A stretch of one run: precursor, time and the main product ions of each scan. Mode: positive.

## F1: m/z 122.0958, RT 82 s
77.0380: 33, 79.0543: 18, 91.0537: 5, 92.8977: 5, 95.0465: 6, 96.0454: 8, 98.9494: 8, 103.0539: 45, 104.0551: 6, 105.0472: 7, 105.0697: 100, 105.1051: 4, 106.0707: 22, 109.9414: 4

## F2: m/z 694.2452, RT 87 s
152.0578: 8, 182.0795: 9, 187.1157: 10, 233.0983: 8, 234.1111: 11, 247.0821: 8, 262.0882: 8, 262.1078: 12, 270.1183: 8, 280.1189: 100, 321.0280: 10, 366.1579: 16, 397.1388: 9, 412.1499: 8, 430.1682: 11, 451.2422: 11, 500.7096: 8, 543.2701: 11

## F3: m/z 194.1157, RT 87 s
84.0790: 8, 94.0674: 9, 96.0420: 9, 97.0387: 7, 98.0470: 7, 101.9918: 8, 107.0483: 73, 115.0052: 7, 118.0375: 10, 128.0188: 7, 134.8807: 8, 135.0435: 100, 136.0490: 7, 146.0643: 7, 150.0576: 9, 159.0931: 10, 164.9134: 7, 194.1119: 7

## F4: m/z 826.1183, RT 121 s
146.0605: 2, 188.0695: 29, 205.0974: 13, 206.0760: 2, 206.1019: 2, 540.0088: 2, 622.0314: 100, 623.0313: 20, 624.0328: 5

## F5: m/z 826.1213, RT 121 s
118.0660: 2, 188.0707: 47, 189.0716: 4, 205.0967: 23, 280.1149: 3, 622.0297: 100, 623.0355: 19, 644.0317: 3

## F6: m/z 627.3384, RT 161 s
86.0953: 33, 110.0712: 27, 120.0789: 23, 129.1005: 33, 136.0752: 97, 185.1651: 68, 213.1594: 100, 217.1357: 43, 218.1387: 19, 245.1281: 29, 261.1223: 19, 270.1188: 41, 317.6672: 23, 337.2256: 35, 365.2130: 19, 440.2294: 22, 521.2636: 21, 624.0394: 36

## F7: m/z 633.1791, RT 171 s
86.0950: 2, 129.0577: 1, 129.1021: 2, 153.0172: 2, 303.0846: 9, 325.0704: 4, 326.0674: 1, 331.0998: 15, 332.1073: 3, 337.0482: 2, 341.0322: 2, 377.0576: 2, 476.1221: 2, 483.1140: 7, 484.1190: 2, 487.1218: 3, 521.0976: 2, 633.1792: 100

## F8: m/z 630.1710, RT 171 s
129.0539: 9, 136.0751: 9, 153.0164: 12, 177.0540: 5, 179.0412: 5, 227.0999: 6, 253.0498: 5, 303.0847: 100, 304.0858: 14, 325.0744: 21, 331.1013: 56, 395.0785: 10, 403.0874: 9, 476.1160: 28, 477.1193: 16, 483.1107: 24, 487.1255: 8, 503.0846: 8

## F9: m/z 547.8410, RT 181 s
86.0961: 29, 165.1275: 8, 183.1468: 15, 231.1713: 22, 264.1386: 8, 269.1161: 8, 313.6987: 9, 323.9891: 8, 348.0817: 10, 362.2139: 27, 376.2179: 100, 376.7215: 18, 377.2209: 15, 432.7522: 23, 489.3017: 9, 523.6639: 9, 540.2483: 10, 546.2006: 10

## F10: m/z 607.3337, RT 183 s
136.0720: 21, 155.0809: 10, 183.1488: 9, 212.1054: 10, 213.0836: 18, 213.1565: 15, 217.1299: 7, 230.1135: 100, 231.1124: 13, 250.1240: 8, 261.1219: 13, 337.2252: 26, 365.2140: 17, 473.2694: 12, 476.2724: 8, 494.9544: 7, 517.6957: 8, 594.3238: 9

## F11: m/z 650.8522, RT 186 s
136.0766: 5, 173.1291: 11, 183.1473: 6, 201.1214: 22, 202.1222: 5, 230.1133: 100, 231.1170: 9, 245.1243: 5, 252.1298: 3, 300.1924: 14, 337.2195: 11, 365.2169: 16, 399.1979: 4, 435.2591: 4, 463.2497: 11, 581.3554: 6, 594.3287: 14, 609.3361: 10

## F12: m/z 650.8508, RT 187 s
136.0750: 6, 155.0808: 6, 173.1279: 6, 183.1479: 12, 201.1223: 32, 213.0857: 11, 230.1127: 100, 231.1160: 17, 245.1299: 6, 252.1336: 7, 269.1619: 5, 300.1923: 27, 301.1956: 6, 337.2234: 19, 365.2183: 24, 581.3439: 5, 594.3256: 10, 609.3422: 13

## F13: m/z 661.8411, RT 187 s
91.0531: 14, 173.1268: 53, 201.1226: 100, 218.1059: 11, 230.1151: 65, 235.1419: 24, 255.1686: 24, 256.1759: 16, 261.1236: 12, 300.1891: 41, 301.1824: 22, 315.1482: 11, 318.1749: 14, 430.7185: 17, 443.2332: 12, 511.7274: 12, 513.2531: 14, 616.3121: 27

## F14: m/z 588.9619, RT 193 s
86.0955: 10, 122.9642: 7, 136.0743: 19, 159.0954: 9, 173.1278: 100, 174.1327: 10, 176.8763: 8, 201.1228: 24, 202.1152: 8, 227.1741: 9, 244.1283: 16, 249.1188: 8, 344.6616: 9, 459.7125: 12, 460.3962: 8, 489.1980: 8, 515.7554: 13, 541.7679: 10

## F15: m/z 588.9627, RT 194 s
86.0942: 18, 100.0775: 11, 136.0811: 21, 147.0748: 12, 173.1273: 100, 201.1232: 51, 202.1263: 26, 217.1277: 11, 229.1579: 12, 235.1446: 31, 244.1265: 37, 246.1320: 14, 381.1795: 15, 394.2108: 12, 430.1998: 15, 500.7418: 13, 516.7640: 11, 529.7531: 13

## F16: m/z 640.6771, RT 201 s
118.0853: 12, 136.0754: 100, 137.0779: 9, 181.0950: 64, 183.1482: 11, 230.1136: 9, 231.1682: 17, 241.0692: 9, 275.0984: 9, 292.1303: 33, 293.1276: 11, 397.1982: 8, 421.1678: 16, 521.2598: 10, 526.2587: 11, 571.2875: 11, 587.6469: 9, 592.7059: 9

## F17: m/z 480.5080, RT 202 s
136.0757: 100, 181.0976: 35, 183.1481: 39, 209.0910: 13, 230.0859: 16, 247.1039: 32, 295.1536: 26, 320.1401: 13, 337.1523: 17, 369.9849: 13, 410.2415: 15, 413.7117: 14, 421.1720: 28, 422.1725: 15, 425.2072: 17, 427.7121: 15, 477.3379: 13, 478.1849: 20

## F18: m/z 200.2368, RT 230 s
76.9267: 9, 78.9233: 9, 78.9827: 11, 95.0470: 10, 96.9375: 14, 112.9837: 9, 114.1313: 10, 116.1421: 38, 117.9524: 9, 138.9646: 16, 140.0663: 12, 140.9621: 16, 141.9660: 9, 155.9695: 12, 158.9645: 13, 160.9533: 10, 174.9700: 11, 200.2356: 100

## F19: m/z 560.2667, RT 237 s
140.1125: 2, 167.0794: 2, 242.0070: 1, 286.1783: 2, 361.0725: 2, 413.1282: 2, 421.2593: 2, 445.0562: 1, 452.1855: 1, 464.0167: 1, 482.0269: 1, 522.2424: 1, 525.2158: 2, 534.2036: 2, 554.2548: 3, 557.2408: 3, 558.2364: 5, 560.2632: 100

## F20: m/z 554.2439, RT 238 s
86.0991: 2, 148.0085: 2, 169.0952: 2, 274.0756: 2, 430.2817: 2, 484.2600: 2, 485.2587: 3, 500.2028: 4, 501.2170: 2, 502.2591: 3, 518.2405: 2, 519.2164: 2, 519.5814: 2, 536.2328: 17, 537.2451: 4, 539.8824: 2, 552.2892: 2, 554.2448: 100

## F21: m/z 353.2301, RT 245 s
93.0721: 14, 129.1019: 12, 147.1207: 12, 155.0365: 14, 196.1307: 11, 207.0564: 13, 213.0530: 10, 215.0978: 11, 216.0526: 14, 235.1331: 18, 243.1107: 13, 257.0868: 11, 274.9017: 11, 275.1886: 13, 292.0237: 13, 301.0601: 11, 335.2190: 14, 353.2322: 100

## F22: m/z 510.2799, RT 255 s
146.9978: 2, 168.8632: 2, 183.1119: 3, 206.9324: 2, 318.8542: 2, 336.2554: 4, 348.1606: 3, 349.1440: 2, 394.1595: 4, 396.7645: 3, 406.8071: 4, 427.1800: 2, 442.2892: 2, 454.2205: 2, 457.2648: 2, 467.2278: 2, 474.2626: 10, 510.2794: 100

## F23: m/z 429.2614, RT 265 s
80.9498: 8, 90.9760: 5, 154.1308: 18, 185.1625: 10, 196.0427: 8, 208.0556: 14, 221.0685: 8, 221.1847: 9, 238.8447: 10, 302.7838: 9, 305.1350: 8, 429.2573: 100

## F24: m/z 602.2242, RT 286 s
90.9744: 7, 182.0881: 7, 200.9446: 7, 227.0956: 10, 253.2119: 11, 258.9164: 7, 262.9703: 8, 272.1626: 10, 278.8947: 7, 297.0162: 10, 326.9011: 11, 445.9307: 7, 456.0058: 9, 518.8841: 7, 538.2391: 6, 544.2715: 100, 545.2678: 52, 560.2053: 8

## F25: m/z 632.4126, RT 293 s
213.1599: 2, 245.1523: 3, 247.1661: 2, 319.2386: 2, 337.2530: 4, 355.2629: 100, 356.2667: 30, 357.2674: 3, 373.2744: 28, 374.2760: 9, 431.2798: 15, 432.2768: 5, 447.2430: 15, 448.2473: 5, 465.2533: 28, 466.2578: 8, 483.2661: 6, 484.2645: 2

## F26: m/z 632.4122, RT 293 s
245.1541: 4, 337.2509: 4, 355.2635: 100, 356.2679: 26, 357.2696: 3, 373.2740: 25, 374.2739: 5, 410.2569: 3, 428.7708: 4, 429.2333: 4, 431.2760: 28, 432.2827: 7, 437.2784: 3, 447.2446: 22, 448.2436: 6, 465.2541: 29, 466.2591: 5, 483.2631: 12

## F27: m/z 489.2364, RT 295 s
80.9464: 51, 82.9436: 17, 205.0521: 13, 227.1880: 18, 239.1847: 12, 411.2179: 16, 420.2311: 11, 429.2283: 17, 431.2763: 100, 432.2773: 18, 433.2417: 17, 447.2426: 45, 449.2796: 20, 453.2577: 44, 454.2578: 17, 465.2520: 45, 466.2567: 22, 489.2409: 16

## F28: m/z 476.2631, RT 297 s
135.1136: 13, 241.1886: 9, 247.1133: 10, 249.0606: 9, 263.0299: 9, 282.0873: 13, 355.2643: 100, 356.2661: 22, 403.7198: 10, 432.2768: 16, 433.2821: 10, 447.2397: 28, 448.2369: 13, 465.2544: 44, 465.7961: 9, 466.2599: 48, 473.3074: 12, 474.3048: 13

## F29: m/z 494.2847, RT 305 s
154.9548: 9, 179.1494: 9, 223.9438: 7, 228.9304: 8, 289.8341: 10, 302.8946: 6, 322.9663: 5, 361.0421: 9, 378.8410: 6, 393.0595: 8, 393.2134: 5, 431.2253: 9, 431.2887: 7, 447.2446: 11, 453.2628: 9, 465.2616: 13, 466.8408: 6, 494.2884: 100

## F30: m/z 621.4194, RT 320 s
287.9450: 12, 289.9353: 12, 308.9436: 10, 331.9522: 10, 352.9377: 8, 353.9567: 18, 373.9638: 8, 391.9736: 7, 393.9722: 37, 413.9763: 17, 415.9729: 11, 455.9848: 28, 475.9945: 34, 477.9924: 54, 540.0066: 100, 541.0099: 9, 558.0143: 40, 621.4197: 31

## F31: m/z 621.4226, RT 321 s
125.9898: 13, 204.9705: 7, 248.9882: 9, 269.9384: 7, 288.9286: 10, 289.9408: 14, 331.9514: 15, 353.9576: 7, 393.9667: 21, 415.9777: 10, 416.9630: 8, 455.9851: 24, 475.9948: 18, 477.9866: 45, 540.0052: 100, 541.0081: 15, 558.0171: 25, 621.4224: 7

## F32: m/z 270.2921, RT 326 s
83.0837: 3, 102.1264: 12, 114.1269: 6, 132.0077: 4, 184.2079: 12, 185.1532: 3, 185.2122: 3, 186.2209: 100, 186.8997: 5, 187.2264: 16, 211.0296: 3, 211.1284: 3, 225.9896: 5, 238.1739: 3, 242.9408: 3, 255.1033: 3, 259.0661: 2, 268.1267: 3

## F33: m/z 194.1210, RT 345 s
81.0693: 6, 107.0479: 62, 108.0486: 5, 135.0102: 6, 135.0439: 100, 136.0461: 18, 152.0800: 5, 153.0214: 9

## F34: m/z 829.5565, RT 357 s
124.9997: 2, 184.0724: 8, 415.2812: 8, 435.2404: 6, 437.1904: 22, 437.2631: 100, 438.1957: 3, 438.2679: 33, 439.2722: 5, 455.2608: 4, 827.5493: 3

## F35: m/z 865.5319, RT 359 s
80.9472: 17, 82.9472: 3, 311.2190: 3, 339.1964: 3, 392.7367: 4, 434.3604: 3, 435.2490: 5, 437.2630: 29, 438.2717: 8, 439.2589: 3, 457.7122: 3, 473.2404: 100, 474.2473: 27, 475.2384: 26, 477.2382: 3, 667.4887: 3, 824.5609: 4, 827.5490: 3

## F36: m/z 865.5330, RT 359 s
80.9474: 14, 82.9448: 8, 126.0358: 4, 204.0867: 4, 357.2856: 4, 404.2307: 4, 416.2821: 4, 437.2231: 4, 437.2663: 41, 438.2838: 4, 473.2400: 100, 474.2459: 26, 475.2408: 33, 476.2411: 11, 489.4167: 4, 567.6322: 5, 613.2350: 4, 825.5447: 5

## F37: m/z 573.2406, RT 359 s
162.0430: 12, 197.1324: 9, 215.1778: 8, 367.0597: 9, 415.2798: 19, 417.2740: 13, 437.2612: 100, 438.2640: 44, 444.1292: 7, 449.2576: 17, 453.1920: 9, 473.2610: 10, 497.2633: 7, 505.1758: 13, 505.2588: 36, 506.2522: 14, 533.1810: 7, 545.1739: 7

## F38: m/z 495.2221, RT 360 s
140.0671: 6, 183.0657: 6, 193.0817: 6, 226.9491: 5, 227.9552: 5, 228.1743: 5, 337.2820: 5, 357.2099: 6, 399.2140: 7, 416.2617: 9, 417.1866: 5, 437.2614: 100, 438.2668: 27, 439.2806: 9, 449.2210: 7, 449.2748: 8, 456.2691: 12, 495.2220: 11

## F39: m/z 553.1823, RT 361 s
128.9548: 11, 164.9224: 21, 165.0191: 13, 201.1638: 8, 217.1992: 8, 324.8381: 8, 340.2668: 8, 415.2874: 31, 437.2702: 100, 438.2642: 20, 439.1097: 8, 495.2170: 12, 505.2571: 18, 508.2112: 14, 509.2629: 7, 521.2161: 8, 527.2298: 12, 551.3068: 11

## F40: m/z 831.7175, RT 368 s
86.0955: 8, 104.1088: 8, 124.9998: 12, 184.0736: 100, 185.0757: 23, 226.9494: 13, 300.8996: 10, 311.0238: 8, 326.9183: 8, 353.1432: 6, 364.8688: 9, 420.8871: 9, 506.9949: 8, 542.9151: 7, 551.5157: 8, 576.9922: 9, 769.0928: 7, 829.0446: 10

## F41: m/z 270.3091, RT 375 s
116.9647: 14, 186.2196: 100, 186.8778: 6, 188.2266: 13, 253.0986: 10

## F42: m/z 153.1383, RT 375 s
96.0793: 20, 120.9628: 7, 125.1055: 8, 150.9570: 9, 153.1369: 100

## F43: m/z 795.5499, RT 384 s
90.9794: 8, 146.9856: 7, 184.0712: 25, 216.9218: 9, 226.9524: 6, 320.8602: 9, 329.1988: 7, 336.9233: 8, 391.8642: 7, 396.8315: 8, 400.3810: 7, 457.8415: 7, 545.1657: 9, 561.1641: 10, 583.3428: 7, 603.6130: 10, 672.6216: 7, 795.5499: 100

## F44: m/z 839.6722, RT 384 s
138.0450: 12, 140.9567: 11, 184.0743: 100, 226.9525: 26, 245.9606: 11, 351.1929: 12, 362.9197: 13, 430.9105: 29, 467.1296: 11, 498.9075: 19, 574.2368: 13, 656.5929: 48, 778.6230: 19, 779.6152: 14, 780.5880: 63, 781.5766: 24, 782.6008: 20, 839.6683: 14

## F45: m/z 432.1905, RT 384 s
82.9454: 11, 90.9767: 100, 124.9955: 10, 158.9648: 29, 184.8892: 17, 195.1395: 13, 198.0901: 11, 226.9534: 40, 228.9784: 15, 311.2919: 19, 313.8473: 11, 328.1703: 14, 344.1774: 13, 345.1760: 10, 354.1558: 10, 372.2155: 13, 374.1483: 14, 432.1966: 15

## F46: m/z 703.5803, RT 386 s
158.9673: 5, 167.9242: 5, 184.0732: 100, 185.0751: 6, 186.9449: 3, 226.9523: 14, 266.9366: 4, 279.9341: 3, 298.9873: 3, 302.1237: 4, 308.9591: 4, 352.8749: 4, 361.3200: 5, 365.1350: 14, 428.8262: 4, 455.8740: 5, 481.1949: 5, 554.9293: 3

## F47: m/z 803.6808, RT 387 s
86.0971: 19, 128.9524: 3, 160.9551: 3, 184.0726: 100, 200.9509: 10, 249.1487: 3, 262.9655: 3, 264.2691: 3, 269.0166: 3, 346.8791: 3, 356.1588: 3, 393.2220: 3, 426.9472: 3, 488.8946: 4, 531.8732: 3, 558.7999: 3, 622.0668: 3, 626.6040: 3

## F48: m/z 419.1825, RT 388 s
80.9452: 7, 90.9763: 17, 125.0004: 10, 128.9510: 7, 141.0851: 7, 146.9840: 12, 149.0209: 9, 158.9590: 8, 206.9027: 11, 220.1336: 8, 245.0384: 9, 265.2760: 7, 285.1054: 8, 286.1202: 7, 317.1828: 12, 321.1346: 20, 353.2717: 8, 419.1862: 100

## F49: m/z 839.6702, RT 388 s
126.0551: 11, 184.0721: 100, 226.9520: 53, 252.8794: 13, 334.2916: 13, 362.9329: 14, 412.8689: 11, 430.9195: 12, 566.7638: 13, 654.6157: 20, 656.5855: 70, 657.6008: 16, 778.6107: 21, 780.5806: 66, 781.5789: 29, 782.5818: 16, 837.6720: 26, 839.6669: 21

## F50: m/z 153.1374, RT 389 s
96.0812: 18, 97.0768: 5, 125.1020: 5, 138.1179: 6, 153.1384: 100

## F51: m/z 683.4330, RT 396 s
121.0747: 11, 135.0101: 9, 166.9554: 9, 184.0746: 10, 216.9249: 7, 222.8794: 8, 226.1157: 12, 283.2199: 9, 294.8586: 6, 342.8181: 9, 343.1422: 8, 359.0348: 8, 365.8132: 7, 410.7609: 7, 441.4506: 8, 568.5471: 7, 600.0981: 9, 683.4355: 100

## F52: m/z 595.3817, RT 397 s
128.9510: 5, 162.0970: 5, 168.1823: 5, 177.0886: 7, 184.8914: 8, 200.9501: 10, 206.9430: 6, 252.8738: 15, 342.8093: 6, 362.8073: 6, 384.7816: 5, 409.1032: 14, 419.2092: 6, 462.0560: 5, 520.6923: 6, 556.8875: 5, 592.4166: 6, 595.3819: 100

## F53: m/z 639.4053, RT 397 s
90.9766: 6, 114.0535: 7, 158.9640: 15, 184.8900: 5, 216.9218: 7, 252.8728: 18, 266.2735: 7, 304.8508: 6, 376.8015: 5, 377.2395: 6, 410.8295: 5, 475.2596: 5, 481.2491: 5, 551.3250: 9, 596.9910: 5, 635.8894: 6, 636.1548: 5, 639.4102: 100

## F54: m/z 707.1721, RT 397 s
75.9192: 5, 86.0968: 5, 90.9735: 5, 93.0693: 4, 158.9616: 6, 174.9486: 10, 184.0744: 100, 200.9547: 7, 230.9633: 8, 253.0768: 4, 296.8776: 5, 342.8188: 4, 429.3029: 4, 437.2531: 5, 456.2497: 4, 505.2527: 4, 565.5114: 4, 707.1747: 40

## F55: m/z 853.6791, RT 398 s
126.0525: 17, 184.0736: 73, 185.0757: 25, 200.9527: 21, 204.0889: 12, 226.9540: 11, 310.3129: 13, 310.9297: 13, 378.9185: 17, 446.9075: 12, 514.8882: 11, 670.6107: 100, 671.6146: 32, 672.6266: 14, 794.6073: 97, 795.6089: 50, 796.6128: 14, 853.6863: 53

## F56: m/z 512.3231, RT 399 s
128.9514: 18, 130.9650: 8, 133.0831: 10, 206.1622: 10, 242.8550: 8, 252.8740: 22, 279.0964: 9, 283.2538: 8, 308.8381: 8, 335.2968: 9, 354.8486: 12, 373.2317: 10, 378.2116: 11, 383.2959: 8, 453.2690: 12, 492.3746: 8, 510.3463: 14, 512.3229: 100

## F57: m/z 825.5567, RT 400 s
86.0952: 10, 90.9746: 3, 124.9982: 9, 158.9634: 7, 168.0659: 3, 184.0732: 100, 226.9483: 7, 305.9688: 4, 310.9276: 3, 641.6058: 4, 642.6130: 6, 688.6284: 4, 764.5882: 8, 765.5932: 5, 766.5723: 6, 769.5911: 3, 823.6734: 9, 825.5516: 65

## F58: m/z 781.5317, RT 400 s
175.0352: 5, 184.0739: 41, 200.9528: 6, 211.1476: 4, 226.9517: 9, 239.2374: 4, 310.9304: 4, 377.2450: 4, 378.8196: 4, 415.2845: 4, 441.3011: 3, 598.5582: 8, 622.7712: 4, 692.4410: 4, 722.5444: 4, 724.5659: 4, 725.5041: 6, 781.5334: 100

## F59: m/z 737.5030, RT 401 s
123.1180: 3, 128.9538: 7, 184.0715: 26, 185.0756: 6, 200.9512: 5, 226.9503: 13, 264.9317: 5, 280.9253: 4, 406.7566: 3, 420.8211: 4, 442.1213: 4, 479.1857: 3, 496.8525: 4, 530.7655: 3, 653.9877: 3, 691.5073: 4, 714.1245: 4, 737.5048: 100

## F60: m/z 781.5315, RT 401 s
124.9944: 9, 164.9916: 8, 174.9479: 13, 184.0716: 14, 200.9487: 11, 217.0974: 7, 226.9536: 34, 242.9412: 9, 243.9940: 8, 310.9304: 9, 316.9437: 10, 441.3084: 10, 442.8965: 13, 597.8948: 8, 695.5209: 8, 722.5422: 9, 774.1331: 8, 781.5359: 100

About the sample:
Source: Cutibacterium acnes
MS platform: maXis
This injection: method: polar C18 reverse phase, positive ESI, maXis Q-ToF; material: bacterial culture; medium: fecal culture medium with bile salts; strain: Propionibacterium acnes HL086PA1; time: 72 h anaerobic incubation; extract: methanol
Title: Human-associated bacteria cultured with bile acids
